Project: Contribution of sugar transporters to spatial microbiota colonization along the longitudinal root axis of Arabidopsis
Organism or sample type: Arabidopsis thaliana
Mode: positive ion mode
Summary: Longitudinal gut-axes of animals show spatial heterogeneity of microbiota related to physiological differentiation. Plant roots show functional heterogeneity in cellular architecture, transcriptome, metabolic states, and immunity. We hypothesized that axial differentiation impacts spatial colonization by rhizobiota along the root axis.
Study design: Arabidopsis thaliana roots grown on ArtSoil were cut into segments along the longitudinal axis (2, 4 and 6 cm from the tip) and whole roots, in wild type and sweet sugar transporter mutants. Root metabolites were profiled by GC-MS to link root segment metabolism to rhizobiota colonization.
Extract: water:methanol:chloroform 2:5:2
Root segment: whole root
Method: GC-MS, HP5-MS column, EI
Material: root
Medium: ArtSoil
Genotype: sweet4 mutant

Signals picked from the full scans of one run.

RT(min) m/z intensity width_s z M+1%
5.63 144.0 1.6e3 2 - -
5.64 265.0 4.8e3 1 1 23
5.64 249.0 3.5e3 2 - -
5.64 129.0 2.2e3 5 - -
5.64 157.0 2.0e3 1 - -
5.64 192.9 1.6e3 3 - -
5.66 82.1 1.6e3 2 - -
5.66 85.1 1.4e4 2 - -
5.66 84.1 7.3e3 1 - -
5.66 99.0 2.2e3 2 - -
5.66 112.1 1.9e3 2 - -
5.67 98.1 3.9e3 2 - -
5.67 89.0 9.3e3 2 - -
5.67 104.0 9.2e3 1 - -
5.67 119.0 5.7e3 2 - -
5.67 204.0 1.9e3 1 - -
5.68 146.1 6.1e3 12 - -
5.72 85.1 9.0e3 2 - -
5.72 84.1 4.6e3 2 - -
5.72 159.9 2.2e3 1 - -
5.74 163.0 3.7e3 1 1 19
5.74 137.0 2.1e3 2 - -
5.74 212.0 1.6e3 1 - -
5.74 167.0 4.9e3 1 1 15
5.74 154.9 3.7e3 1 - -
5.74 220.0 2.8e3 1 - -
5.74 274.0 1.9e3 1 1 22
5.75 156.1 1.5e3 2 - -
5.75 70.1 1.3e4 2 - -
5.75 113.1 8.8e3 2 - -
5.76 112.1 6.0e3 1 - -
5.80 83.0 2.9e3 1 - -
5.80 99.1 5.9e3 2 - -
5.80 98.1 5.5e3 1 - -
5.80 129.1 4.2e3 3 - -
5.81 190.0 2.0e3 4 - -
5.84 251.0 3.3e3 1 1 10
5.85 136.1 8.6e3 2 1 16
5.85 150.0 5.1e3 2 - -
5.86 151.0 2.9e3 2 - -
